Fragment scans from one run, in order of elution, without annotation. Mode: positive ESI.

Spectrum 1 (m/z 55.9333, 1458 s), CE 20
strong (>30%): 55.9334
medium (5-30%): 42.1437

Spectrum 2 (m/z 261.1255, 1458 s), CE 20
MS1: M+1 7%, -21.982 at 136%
strong (>30%): 71.9284 111.0030 201.0317 228.9980
medium (5-30%): 105.0779 122.1263 141.0972 180.1466 199.0514

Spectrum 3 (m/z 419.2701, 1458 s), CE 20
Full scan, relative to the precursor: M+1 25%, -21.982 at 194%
strong (>30%): 419.2722
medium (5-30%): 84.9594 117.9725 244.8771 269.3015 297.8565 321.8976 331.1942 365.7970
weak (<5%): 57.0485 79.9014 116.0973 119.8581 121.9266 158.1787 240.7863 260.9160 266.2209 269.0054 282.0042 313.8279 410.7974

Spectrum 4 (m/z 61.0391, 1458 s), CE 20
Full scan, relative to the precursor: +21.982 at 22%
strong (>30%): 54.7083

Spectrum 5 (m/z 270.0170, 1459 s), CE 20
strong (>30%): 58.0648 132.0011 164.9775 182.8989 230.9887 242.2427
medium (5-30%): 95.0364 162.0608 178.9146 183.2142 213.0279 219.0387

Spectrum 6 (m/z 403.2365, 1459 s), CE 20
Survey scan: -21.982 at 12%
strong (>30%): 55.9337 243.9767
medium (5-30%): 71.9273 75.9051 89.0375 99.0729 164.1766 264.9709 295.9798 357.9126

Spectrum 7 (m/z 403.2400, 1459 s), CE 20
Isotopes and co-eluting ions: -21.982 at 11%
strong (>30%): 403.2377
medium (5-30%): 45.9971 52.0014 91.0328 125.0583 135.9365 138.1702 260.1043 279.8730 331.2595 338.7678 350.2439 393.4011

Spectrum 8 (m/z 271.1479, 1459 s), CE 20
strong (>30%): 45.0330 59.0714 213.0168
medium (5-30%): 64.9827 101.1361 109.9244 114.9772 123.0347 150.8373 207.8886 239.1648 254.2486

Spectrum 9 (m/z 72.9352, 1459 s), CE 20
strong (>30%): 41.9574 55.9333
medium (5-30%): 40.2952 41.7985 42.7664 47.4518 50.2706 59.2030

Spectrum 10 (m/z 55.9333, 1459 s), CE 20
strong (>30%): 55.9335
weak (<5%): 48.3852 54.0199

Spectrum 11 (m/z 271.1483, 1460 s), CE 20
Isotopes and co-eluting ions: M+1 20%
strong (>30%): 45.0331 55.9353
medium (5-30%): 109.1477 138.9547 183.9425 229.8172

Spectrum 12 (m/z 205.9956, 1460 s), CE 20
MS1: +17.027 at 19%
strong (>30%): 41.9073 42.2847 54.6804 56.6149 58.1172 62.5878 71.4588 88.3271 90.4968 96.8422 99.2826 104.0108 169.3276 195.9370

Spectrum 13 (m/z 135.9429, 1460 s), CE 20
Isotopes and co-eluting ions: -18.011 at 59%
strong (>30%): 44.4372 45.5654 48.0665 56.6007 86.6805 87.7932 130.4012

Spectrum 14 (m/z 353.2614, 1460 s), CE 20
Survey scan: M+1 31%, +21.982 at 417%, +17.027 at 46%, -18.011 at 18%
strong (>30%): 45.0353 54.0417 244.8630 249.9890 275.9319 294.8474
medium (5-30%): 89.9891 104.0653 134.0191 161.8408 224.0544 259.1191 276.9096

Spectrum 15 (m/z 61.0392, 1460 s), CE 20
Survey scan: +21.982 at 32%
strong (>30%): 43.9834

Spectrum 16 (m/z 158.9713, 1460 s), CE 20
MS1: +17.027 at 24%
strong (>30%): 54.9455 56.9416
medium (5-30%): 55.9343 56.9642 64.0007 69.0429 72.9355 110.9680 149.0973

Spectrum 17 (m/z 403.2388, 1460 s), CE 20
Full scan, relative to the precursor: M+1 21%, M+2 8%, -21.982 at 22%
strong (>30%): 301.0604 329.9481 403.2439
medium (5-30%): 50.9235 163.0467 182.2347 242.2715 262.8096 264.8148 354.0723

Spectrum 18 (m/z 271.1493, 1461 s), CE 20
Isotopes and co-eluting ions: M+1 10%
strong (>30%): 45.0323 55.9324 100.0797 160.9622 230.2484 254.2440 264.8971
medium (5-30%): 149.0513 178.7990 200.0660 244.0410 247.1494

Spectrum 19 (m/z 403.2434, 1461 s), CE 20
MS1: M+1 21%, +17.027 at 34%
strong (>30%): 238.0323 327.9178
medium (5-30%): 105.8689 121.9492 217.8679 240.0309 275.2643 291.8035 294.2356 306.8286 314.1844 323.7053 364.7032 371.2517

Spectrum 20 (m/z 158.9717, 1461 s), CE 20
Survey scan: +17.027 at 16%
strong (>30%): 55.9336 56.9420 70.9560
medium (5-30%): 44.4519 60.6361 63.4212 76.1572 78.3078 86.3647 89.5722 94.7776 119.5468 121.2940 122.2236 138.5400

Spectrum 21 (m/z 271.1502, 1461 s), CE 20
strong (>30%): 55.9335 56.9643 118.0851 150.9135 150.9335 160.9068 180.9069 192.9994 234.9299 242.7899 254.2457
medium (5-30%): 44.9226 56.8967 102.0708 145.0943 239.8507

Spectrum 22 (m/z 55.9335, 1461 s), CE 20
strong (>30%): 55.9346
medium (5-30%): 46.5295 53.5692 54.2975

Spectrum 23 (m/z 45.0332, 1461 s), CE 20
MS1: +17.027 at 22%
strong (>30%): 42.7006

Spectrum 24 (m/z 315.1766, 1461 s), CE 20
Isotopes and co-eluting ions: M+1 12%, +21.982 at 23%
strong (>30%): 132.9025
medium (5-30%): 121.8486 182.9250 239.0308 258.2344 273.9478 278.0249 284.6948 299.7122

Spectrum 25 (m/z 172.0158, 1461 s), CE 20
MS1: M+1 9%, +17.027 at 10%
strong (>30%): 44.7111 46.6024 68.9619 69.4221 71.6716 107.9947 119.6379

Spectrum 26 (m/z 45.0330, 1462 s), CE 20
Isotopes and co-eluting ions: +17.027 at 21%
strong (>30%): 42.8980

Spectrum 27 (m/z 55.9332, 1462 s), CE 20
strong (>30%): 55.9336
medium (5-30%): 43.9837 44.9500

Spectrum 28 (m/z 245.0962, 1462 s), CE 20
strong (>30%): 55.0529 58.0636 185.9028 219.0850 240.1570
medium (5-30%): 41.2052 41.5763 53.0734 63.4975 68.9906 69.3789 111.7276 121.7965 128.7035 134.7735 193.4064 206.9962 207.8705

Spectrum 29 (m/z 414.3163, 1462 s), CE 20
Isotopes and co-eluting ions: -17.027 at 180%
strong (>30%): 61.0384 62.0590 136.0482 202.8704 209.1161 279.9073
medium (5-30%): 121.1279 137.9985 244.2890 291.9538 329.7965

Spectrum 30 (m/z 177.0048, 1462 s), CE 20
strong (>30%): 131.0152
medium (5-30%): 54.8665 77.1563 97.7476 115.8688 126.8504 131.2821 131.6047 147.6347 159.7044 171.7578

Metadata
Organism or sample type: Homo sapiens
MS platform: Bruker TIMS tof MS
Study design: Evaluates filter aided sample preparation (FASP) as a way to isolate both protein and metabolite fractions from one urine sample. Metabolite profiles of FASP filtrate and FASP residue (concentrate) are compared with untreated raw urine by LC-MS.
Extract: untreated raw urine
Material: urine
Sample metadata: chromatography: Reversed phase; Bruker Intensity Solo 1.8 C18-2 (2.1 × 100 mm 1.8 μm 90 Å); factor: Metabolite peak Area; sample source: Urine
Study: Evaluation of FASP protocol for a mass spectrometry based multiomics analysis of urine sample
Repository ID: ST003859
